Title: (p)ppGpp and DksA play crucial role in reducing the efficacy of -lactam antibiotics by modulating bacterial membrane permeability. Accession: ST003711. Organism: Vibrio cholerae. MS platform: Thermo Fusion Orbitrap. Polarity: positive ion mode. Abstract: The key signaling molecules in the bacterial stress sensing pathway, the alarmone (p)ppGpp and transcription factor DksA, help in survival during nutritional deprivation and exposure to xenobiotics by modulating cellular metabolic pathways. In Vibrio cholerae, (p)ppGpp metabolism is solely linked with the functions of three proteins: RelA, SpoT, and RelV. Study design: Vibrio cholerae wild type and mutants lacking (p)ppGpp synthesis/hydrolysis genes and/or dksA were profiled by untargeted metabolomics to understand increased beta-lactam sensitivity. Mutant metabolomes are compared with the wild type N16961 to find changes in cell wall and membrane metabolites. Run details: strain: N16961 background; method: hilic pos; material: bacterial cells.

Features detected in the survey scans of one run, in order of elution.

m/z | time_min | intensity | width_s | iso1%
573.488 | 0.96 | 1.8e4 | 7 | -
724.512 | 0.99 | 8.6e4 | 7 | -
311.258 | 0.99 | 8.4e4 | 9 | 23
708.482 | 0.99 | 7.7e4 | 7 | -
693.470 | 0.99 | 7.7e4 | 7 | 50
695.487 | 0.99 | 5.6e4 | 7 | 46
706.503 | 0.99 | 5.3e4 | 9 | 40
685.485 | 0.99 | 4.5e4 | 7 | -
535.472 | 0.99 | 3.3e4 | 7 | -
519.441 | 0.99 | 2.9e4 | 7 | -
465.261 | 0.99 | 2.6e4 | 7 | -
733.443 | 0.99 | 2.5e4 | 7 | 41
663.454 | 1.02 | 7.7e4 | 7 | 44
495.441 | 1.02 | 5.7e4 | 9 | -
675.466 | 1.02 | 5.5e4 | 5 | -
731.426 | 1.02 | 4.7e4 | 9 | 39
741.467 | 1.02 | 1.1e4 | 7 | -
596.598 | 1.05 | 9.7e4 | 9 | -
98.984 | 1.05 | 1.5e4 | 10 | -
328.321 | 1.07 | 7.8e4 | 7 | -
665.495 | 1.07 | 6.8e4 | 10 | -
636.460 | 1.07 | 4.8e4 | 11 | -
754.522 | 1.07 | 1.9e4 | 9 | -
336.311 | 1.10 | 9.1e4 | 9 | -
429.228 | 1.10 | 9.1e4 | 7 | -
394.352 | 1.10 | 9.0e4 | 7 | -
331.284 | 1.10 | 8.9e4 | 7 | -
348.311 | 1.10 | 7.5e4 | 5 | -
518.311 | 1.10 | 7.4e4 | 7 | -
414.713 | 1.10 | 6.1e4 | 7 | -
499.268 | 1.10 | 6.1e4 | 9 | -
353.196 | 1.10 | 5.2e4 | 9 | -
325.237 | 1.10 | 4.9e4 | 5 | -
350.326 | 1.10 | 4.9e4 | 7 | -
359.315 | 1.10 | 3.2e4 | 7 | -
431.708 | 1.13 | 9.7e4 | 7 | -
105.900 | 1.13 | 6.8e4 | 7 | -
746.562 | 1.13 | 6.8e4 | 11 | -
105.070 | 1.13 | 6.6e4 | 7 | -
91.054 | 1.13 | 6.3e4 | 7 | -
147.065 | 1.13 | 6.3e4 | 7 | -
299.149 | 1.13 | 6.2e4 | 7 | -
804.605 | 1.13 | 5.9e4 | 7 | -
494.253 | 1.13 | 5.6e4 | 7 | -
517.279 | 1.13 | 5.6e4 | 7 | -
430.857 | 1.13 | 5.5e4 | 7 | -
117.070 | 1.13 | 5.5e4 | 7 | -
263.128 | 1.13 | 5.4e4 | 9 | -
165.076 | 1.13 | 4.9e4 | 7 | -
400.212 | 1.13 | 4.2e4 | 7 | -
235.148 | 1.13 | 2.6e4 | 7 | -
110.629 | 1.13 | 2.6e4 | 7 | -
688.520 | 1.16 | 9.8e4 | 7 | -
760.579 | 1.16 | 9.2e4 | 9 | 40
686.463 | 1.16 | 9.1e4 | 11 | -
298.274 | 1.16 | 8.2e4 | 7 | -
415.111 | 1.16 | 7.8e4 | 7 | -
477.359 | 1.16 | 6.4e4 | 5 | -
571.930 | 1.16 | 5.0e4 | 7 | -
256.263 | 1.16 | 4.9e4 | 9 | -
528.295 | 1.16 | 4.4e4 | 9 | -
526.409 | 1.16 | 4.0e4 | 11 | -
432.337 | 1.16 | 3.2e4 | 12 | -
770.048 | 1.19 | 9.3e4 | 5 | -
533.718 | 1.19 | 8.6e4 | 7 | -
339.289 | 1.19 | 8.4e4 | 7 | -
601.439 | 1.19 | 8.0e4 | 7 | -
712.006 | 1.19 | 8.0e4 | 7 | -
443.277 | 1.19 | 5.9e4 | 7 | -
297.133 | 1.19 | 5.5e4 | 7 | -
431.207 | 1.19 | 5.3e4 | 7 | -
463.343 | 1.19 | 4.4e4 | 7 | -
519.043 | 1.19 | 4.4e4 | 7 | -
269.129 | 1.19 | 3.0e4 | 7 | -
353.223 | 1.19 | 2.4e4 | 9 | -
733.518 | 1.22 | 9.5e4 | 7 | 81
563.069 | 1.22 | 8.0e4 | 7 | -
548.393 | 1.22 | 7.9e4 | 7 | 91
755.531 | 1.22 | 7.1e4 | 7 | 81
813.573 | 1.22 | 6.8e4 | 7 | 78
592.420 | 1.22 | 6.7e4 | 5 | -
447.201 | 1.22 | 6.4e4 | 7 | -
568.400 | 1.22 | 5.8e4 | 7 | -
553.725 | 1.22 | 5.6e4 | 7 | -
429.191 | 1.22 | 5.5e4 | 7 | -
285.242 | 1.22 | 5.4e4 | 14 | -
459.250 | 1.22 | 3.7e4 | 11 | -
534.387 | 1.22 | 3.2e4 | 7 | -
457.256 | 1.25 | 6.1e4 | 5 | -
622.105 | 1.25 | 4.4e4 | 7 | 77
583.076 | 1.25 | 4.3e4 | 7 | 100
464.228 | 1.25 | 3.5e4 | 7 | -
123.080 | 1.25 | 3.5e4 | 9 | -
360.978 | 1.25 | 1.9e4 | 7 | -
318.191 | 1.25 | 1.6e4 | 16 | -
101.060 | 1.25 | 1.5e4 | 5 | -
670.468 | 1.31 | 5.1e4 | 9 | -
575.504 | 1.31 | 2.5e4 | 14 | -
334.295 | 1.34 | 9.9e4 | 7 | -
549.488 | 1.34 | 9.1e4 | 11 | -
547.472 | 1.34 | 6.1e4 | 9 | -
328.321 | 1.34 | 5.4e4 | 11 | -
332.279 | 1.34 | 4.5e4 | 11 | -
732.482 | 1.34 | 4.4e4 | 7 | -
388.342 | 1.34 | 3.6e4 | 7 | -
714.507 | 1.34 | 3.3e4 | 7 | -
872.544 | 1.34 | 3.0e4 | 13 | -
746.497 | 1.34 | 3.0e4 | 9 | -
748.561 | 1.34 | 2.6e4 | 7 | -
313.274 | 1.37 | 9.2e4 | 7 | -
388.254 | 1.37 | 8.5e4 | 7 | -
344.228 | 1.37 | 8.1e4 | 7 | -
384.288 | 1.37 | 8.0e4 | 5 | -
376.342 | 1.37 | 7.0e4 | 5 | -
390.358 | 1.37 | 6.9e4 | 7 | -
464.217 | 1.37 | 6.7e4 | 7 | -
680.487 | 1.37 | 6.4e4 | 7 | -
344.352 | 1.37 | 5.9e4 | 7 | -
712.489 | 1.37 | 5.6e4 | 11 | 36
520.333 | 1.37 | 5.5e4 | 5 | -
476.307 | 1.37 | 5.3e4 | 5 | -
262.238 | 1.37 | 4.4e4 | 11 | -
710.474 | 1.37 | 4.4e4 | 9 | -
564.359 | 1.37 | 4.4e4 | 5 | -
344.254 | 1.37 | 4.3e4 | 7 | -
393.240 | 1.37 | 4.2e4 | 9 | -
365.157 | 1.37 | 3.8e4 | 7 | -
348.311 | 1.37 | 3.4e4 | 5 | -
409.183 | 1.37 | 3.4e4 | 7 | -
842.494 | 1.37 | 3.2e4 | 7 | -
453.209 | 1.37 | 2.3e4 | 7 | -
305.136 | 1.37 | 2.2e4 | 7 | -
417.296 | 1.37 | 2.0e4 | 11 | -
702.448 | 1.37 | 1.7e4 | 9 | -
476.275 | 1.40 | 7.6e4 | 11 | -
321.131 | 1.40 | 5.1e4 | 7 | -
300.202 | 1.40 | 4.1e4 | 12 | -
274.221 | 1.40 | 2.7e4 | 11 | -
902.516 | 1.40 | 2.6e4 | 5 | -
181.028 | 1.43 | 8.5e4 | 21 | -
530.205 | 1.43 | 6.9e4 | 7 | -
766.419 | 1.43 | 4.7e4 | 14 | -
316.223 | 1.43 | 3.8e4 | 11 | -
215.223 | 1.43 | 2.9e4 | 11 | -
239.149 | 1.43 | 2.9e4 | 12 | -
277.105 | 1.43 | 2.1e4 | 12 | -
203.223 | 1.43 | 1.7e4 | 7 | -
174.160 | 1.43 | 1.7e4 | 12 | -
200.023 | 1.43 | 1.3e4 | 12 | -
750.445 | 1.43 | 1.1e4 | 7 | -
195.123 | 1.46 | 4.8e4 | 16 | -
233.079 | 1.46 | 3.8e4 | 14 | -
138.938 | 1.46 | 3.8e4 | 20 | -
165.051 | 1.46 | 3.1e4 | 18 | -
330.239 | 1.46 | 2.5e4 | 12 | -
194.118 | 1.46 | 1.9e4 | 30 | -
868.375 | 1.46 | 1.6e4 | 9 | -
79.990 | 1.46 | 1.2e4 | 18 | -
280.140 | 1.46 | 1.1e4 | 7 | -
184.144 | 1.46 | 8.5e3 | 30 | -
146.081 | 1.46 | 8.2e3 | 7 | -
199.001 | 1.46 | 7.5e3 | 12 | -
234.917 | 1.49 | 5.3e4 | 18 | -
738.528 | 1.49 | 3.4e4 | 28 | -
122.925 | 1.49 | 3.2e4 | 21 | -
138.091 | 1.49 | 2.3e4 | 12 | -
158.013 | 1.49 | 2.3e4 | 14 | -
299.198 | 1.49 | 1.9e4 | 23 | -
435.316 | 1.49 | 1.7e4 | 7 | -
578.297 | 1.49 | 1.6e4 | 5 | -
542.514 | 1.49 | 1.4e4 | 11 | -
421.317 | 1.49 | 1.3e4 | 14 | -
176.875 | 1.49 | 1.3e4 | 11 | -
94.930 | 1.49 | 1.1e4 | 12 | -
297.240 | 1.49 | 9.9e3 | 16 | -
449.349 | 1.49 | 9.5e3 | 14 | -
395.293 | 1.49 | 8.6e3 | 26 | -
320.288 | 1.49 | 8.1e3 | 16 | -
287.222 | 1.49 | 7.8e3 | 18 | -
98.975 | 1.49 | 7.4e3 | 9 | -
334.304 | 1.49 | 6.5e3 | 26 | -
252.181 | 1.49 | 6.1e3 | 9 | -
192.175 | 1.49 | 5.8e3 | 18 | -
338.688 | 1.52 | 3.9e4 | 16 | -
130.159 | 1.52 | 3.1e4 | 48 | -
218.943 | 1.52 | 2.9e4 | 21 | -
412.621 | 1.52 | 2.8e4 | 14 | -
470.579 | 1.52 | 2.3e4 | 16 | -
151.097 | 1.52 | 2.0e4 | 19 | -
164.935 | 1.52 | 1.5e4 | 12 | -
143.118 | 1.52 | 1.5e4 | 28 | -
398.644 | 1.52 | 1.4e4 | 12 | -
378.675 | 1.52 | 1.4e4 | 12 | -
482.558 | 1.52 | 1.1e4 | 11 | -
562.483 | 1.52 | 9.7e3 | 9 | -
528.538 | 1.52 | 8.9e3 | 11 | -
721.506 | 1.52 | 8.9e3 | 12 | -
268.831 | 1.52 | 7.3e3 | 7 | -
294.930 | 1.52 | 7.1e3 | 7 | -
765.547 | 1.52 | 6.2e3 | 12 | -
490.548 | 1.52 | 5.7e3 | 7 | -
262.758 | 1.55 | 6.9e4 | 16 | -
297.133 | 1.55 | 4.0e4 | 23 | -
394.649 | 1.55 | 3.4e4 | 14 | -
244.787 | 1.55 | 3.0e4 | 16 | -
264.756 | 1.55 | 2.9e4 | 16 | -
322.714 | 1.55 | 2.7e4 | 16 | -
189.052 | 1.55 | 2.5e4 | 14 | -
468.582 | 1.55 | 2.5e4 | 14 | -
396.647 | 1.55 | 2.4e4 | 14 | -
188.825 | 1.55 | 2.0e4 | 16 | -
340.685 | 1.55 | 1.7e4 | 14 | -
544.512 | 1.55 | 1.6e4 | 12 | -
134.081 | 1.55 | 1.3e4 | 14 | -
560.486 | 1.55 | 1.3e4 | 11 | -
220.902 | 1.55 | 1.2e4 | 12 | -
251.949 | 1.55 | 1.2e4 | 9 | -
558.489 | 1.55 | 1.1e4 | 11 | -
236.915 | 1.55 | 1.1e4 | 14 | -
289.141 | 1.55 | 1.0e4 | 18 | -
526.541 | 1.55 | 9.2e3 | 9 | -
118.123 | 1.55 | 7.3e3 | 18 | -
302.746 | 1.55 | 6.7e3 | 11 | -
448.254 | 1.55 | 6.6e3 | 14 | -
308.850 | 1.55 | 6.5e3 | 7 | -
450.611 | 1.55 | 6.2e3 | 7 | -
334.693 | 1.58 | 4.2e4 | 14 | -
320.717 | 1.58 | 3.8e4 | 16 | -
410.623 | 1.58 | 3.6e4 | 14 | -
313.214 | 1.58 | 2.8e4 | 30 | -
231.099 | 1.58 | 2.7e4 | 30 | -
318.720 | 1.58 | 2.6e4 | 16 | -
484.556 | 1.58 | 2.3e4 | 12 | -
139.915 | 1.58 | 2.2e4 | 14 | -
486.553 | 1.58 | 2.0e4 | 12 | -
408.626 | 1.58 | 1.9e4 | 11 | -
287.780 | 1.58 | 1.8e4 | 14 | -
361.712 | 1.58 | 1.5e4 | 11 | -
454.605 | 1.58 | 1.1e4 | 14 | -
452.608 | 1.58 | 1.1e4 | 12 | -
488.301 | 1.58 | 1.0e4 | 11 | -
466.584 | 1.58 | 9.4e3 | 14 | -
618.444 | 1.58 | 9.1e3 | 11 | -
505.184 | 1.58 | 8.3e3 | 12 | -
116.071 | 1.58 | 8.1e3 | 21 | -
620.441 | 1.58 | 7.7e3 | 11 | -
497.598 | 1.58 | 7.4e3 | 7 | -
271.806 | 1.58 | 7.4e3 | 11 | -
663.454 | 1.58 | 7.1e3 | 33 | -
564.481 | 1.58 | 6.7e3 | 9 | -
456.603 | 1.58 | 6.2e3 | 11 | -
336.691 | 1.61 | 6.6e4 | 16 | -
260.761 | 1.61 | 6.3e4 | 16 | -
114.894 | 1.61 | 5.5e4 | 19 | -
246.784 | 1.61 | 3.0e4 | 16 | -
96.922 | 1.61 | 2.5e4 | 23 | -
271.131 | 1.61 | 1.8e4 | 28 | -
392.652 | 1.61 | 1.7e4 | 12 | -
488.550 | 1.61 | 1.5e4 | 12 | -
414.618 | 1.61 | 1.5e4 | 11 | -
69.045 | 1.61 | 1.5e4 | 18 | -
363.710 | 1.61 | 1.4e4 | 11 | -
472.576 | 1.61 | 1.4e4 | 16 | -
347.736 | 1.61 | 1.3e4 | 11 | -
546.509 | 1.61 | 1.0e4 | 11 | -
365.707 | 1.61 | 8.9e3 | 11 | -
304.743 | 1.61 | 8.4e3 | 12 | -
421.668 | 1.61 | 8.2e3 | 9 | -
345.739 | 1.61 | 8.2e3 | 9 | -
511.575 | 1.61 | 7.6e3 | 9 | -
423.665 | 1.61 | 7.1e3 | 9 | -
419.671 | 1.61 | 7.0e3 | 9 | -
882.499 | 1.61 | 6.7e3 | 9 | -
759.457 | 1.61 | 6.6e3 | 16 | -
186.828 | 1.64 | 3.2e4 | 18 | -
116.891 | 1.64 | 1.9e4 | 25 | -
880.502 | 1.64 | 1.2e4 | 7 | -
843.598 | 1.64 | 1.1e4 | 14 | -
170.854 | 1.64 | 1.1e4 | 18 | -
134.063 | 1.64 | 8.3e3 | 30 | -
864.527 | 1.64 | 8.0e3 | 9 | -
324.711 | 1.64 | 7.7e3 | 12 | -
885.457 | 1.64 | 6.8e3 | 9 | -
866.526 | 1.64 | 6.6e3 | 14 | -
99.081 | 1.64 | 6.1e3 | 12 | -
796.784 | 1.67 | 4.7e4 | 9 | -
794.787 | 1.67 | 4.4e4 | 7 | -
798.781 | 1.67 | 4.2e4 | 9 | -
817.714 | 1.67 | 4.2e4 | 7 | -
819.711 | 1.67 | 3.8e4 | 9 | -
800.779 | 1.67 | 2.8e4 | 7 | -
815.717 | 1.67 | 2.4e4 | 7 | -
838.643 | 1.67 | 2.4e4 | 7 | -
840.640 | 1.67 | 2.0e4 | 7 | -
821.708 | 1.67 | 1.8e4 | 14 | -
836.646 | 1.67 | 1.8e4 | 11 | -
803.737 | 1.67 | 1.6e4 | 7 | -
824.666 | 1.67 | 1.5e4 | 7 | -
861.570 | 1.67 | 1.4e4 | 11 | -
822.669 | 1.67 | 1.3e4 | 14 | -
285.098 | 1.67 | 1.3e4 | 12 | -
269.100 | 1.67 | 1.0e4 | 28 | -
98.919 | 1.67 | 9.7e3 | 18 | -
403.398 | 1.67 | 9.5e3 | 7 | -
845.596 | 1.67 | 9.5e3 | 9 | -
859.572 | 1.67 | 9.3e3 | 11 | -
857.576 | 1.67 | 8.5e3 | 7 | -
818.359 | 1.67 | 8.0e3 | 18 | -
104.071 | 1.67 | 7.3e3 | 16 | -
752.929 | 1.69 | 8.0e4 | 10 | -
775.855 | 1.69 | 6.3e4 | 7 | -
777.852 | 1.69 | 5.7e4 | 7 | -
773.858 | 1.69 | 5.3e4 | 7 | -
349.055 | 1.69 | 3.9e4 | 7 | -
750.932 | 1.69 | 3.8e4 | 12 | -
122.081 | 1.69 | 3.6e4 | 30 | -
779.849 | 1.69 | 2.8e4 | 7 | -
771.861 | 1.69 | 2.2e4 | 11 | -
176.038 | 1.69 | 2.1e4 | 25 | -
738.952 | 1.69 | 2.0e4 | 10 | -
297.058 | 1.69 | 1.8e4 | 26 | -
158.081 | 1.69 | 8.9e3 | 30 | -
420.319 | 1.69 | 8.0e3 | 19 | -
340.125 | 1.69 | 7.8e3 | 18 | -
316.321 | 1.72 | 5.7e4 | 11 | 24
758.920 | 1.72 | 5.1e4 | 10 | -
484.254 | 1.72 | 3.2e4 | 41 | 30
342.373 | 1.72 | 2.5e4 | 14 | -
760.917 | 1.72 | 2.2e4 | 10 | -
274.539 | 1.72 | 1.6e4 | 25 | -
302.370 | 1.72 | 1.3e4 | 9 | -
740.949 | 1.72 | 9.7e3 | 10 | -
301.115 | 1.72 | 9.4e3 | 14 | -
202.180 | 1.72 | 7.0e3 | 19 | -
71.086 | 1.72 | 7.0e3 | 49 | -
107.070 | 1.72 | 6.9e3 | 25 | -
436.254 | 1.72 | 6.7e3 | 21 | -
207.159 | 1.72 | 6.0e3 | 25 | -
137.046 | 1.75 | 6.5e4 | 28 | -
288.290 | 1.75 | 5.5e4 | 10 | 20
274.009 | 1.75 | 2.7e4 | 16 | -
192.159 | 1.75 | 2.0e4 | 21 | -
127.050 | 1.75 | 1.8e4 | 14 | -
574.987 | 1.75 | 1.8e4 | 12 | -
156.984 | 1.75 | 1.8e4 | 46 | -
91.967 | 1.75 | 1.8e4 | 35 | -
390.358 | 1.75 | 1.6e4 | 9 | -
94.032 | 1.75 | 1.3e4 | 10 | -
894.005 | 1.75 | 1.1e4 | 9 | -
571.991 | 1.75 | 1.1e4 | 12 | -
141.164 | 1.75 | 9.9e3 | 23 | -
284.295 | 1.75 | 8.2e3 | 25 | -
337.314 | 1.75 | 7.6e3 | 18 | -
80.021 | 1.75 | 7.5e3 | 12 | -
359.978 | 1.75 | 7.5e3 | 9 | -
534.291 | 1.75 | 6.4e3 | 19 | -
217.107 | 1.75 | 6.2e3 | 14 | -
108.056 | 1.75 | 5.9e3 | 18 | -
362.327 | 1.78 | 4.3e4 | 10 | 24
274.316 | 1.78 | 3.9e4 | 14 | -
274.220 | 1.78 | 3.8e4 | 10 | -
274.333 | 1.78 | 3.4e4 | 7 | -
883.540 | 1.78 | 2.8e4 | 33 | -
274.321 | 1.78 | 2.7e4 | 10 | -
274.227 | 1.78 | 2.2e4 | 9 | -
177.066 | 1.78 | 1.5e4 | 18 | -
277.281 | 1.78 | 1.2e4 | 10 | -
187.126 | 1.78 | 8.8e3 | 37 | -
154.086 | 1.78 | 7.3e3 | 12 | -
112.076 | 1.78 | 6.5e3 | 35 | -
150.055 | 1.81 | 8.5e4 | 14 | -
358.980 | 1.81 | 8.2e4 | 74 | -
360.977 | 1.81 | 5.6e4 | 42 | -
314.342 | 1.81 | 5.0e4 | 14 | -
90.055 | 1.81 | 3.0e4 | 10 | -
721.534 | 1.81 | 2.4e4 | 10 | -
372.347 | 1.81 | 1.9e4 | 16 | -
887.534 | 1.81 | 1.4e4 | 32 | 52
273.996 | 1.81 | 1.1e4 | 9 | -
727.526 | 1.81 | 1.0e4 | 32 | -
456.519 | 1.81 | 9.9e3 | 28 | -
521.984 | 1.81 | 8.8e3 | 30 | -
564.338 | 1.81 | 8.6e3 | 23 | -
678.997 | 1.81 | 7.1e3 | 30 | -
280.163 | 1.81 | 7.0e3 | 21 | -
291.272 | 1.84 | 5.6e4 | 14 | -
275.485 | 1.84 | 5.0e4 | 12 | -
273.072 | 1.84 | 5.0e4 | 12 | -
274.330 | 1.84 | 4.8e4 | 14 | -
274.217 | 1.84 | 4.0e4 | 12 | -
260.258 | 1.84 | 4.0e4 | 12 | -
274.231 | 1.84 | 3.8e4 | 10 | -
732.996 | 1.84 | 2.2e4 | 35 | -
274.541 | 1.84 | 1.7e4 | 10 | -
176.092 | 1.84 | 1.6e4 | 12 | -
274.068 | 1.84 | 8.3e3 | 7 | -
376.015 | 1.84 | 8.0e3 | 27 | -
334.295 | 1.84 | 7.8e3 | 11 | -
343.296 | 1.84 | 7.5e3 | 10 | -
364.261 | 1.84 | 6.8e3 | 9 | -
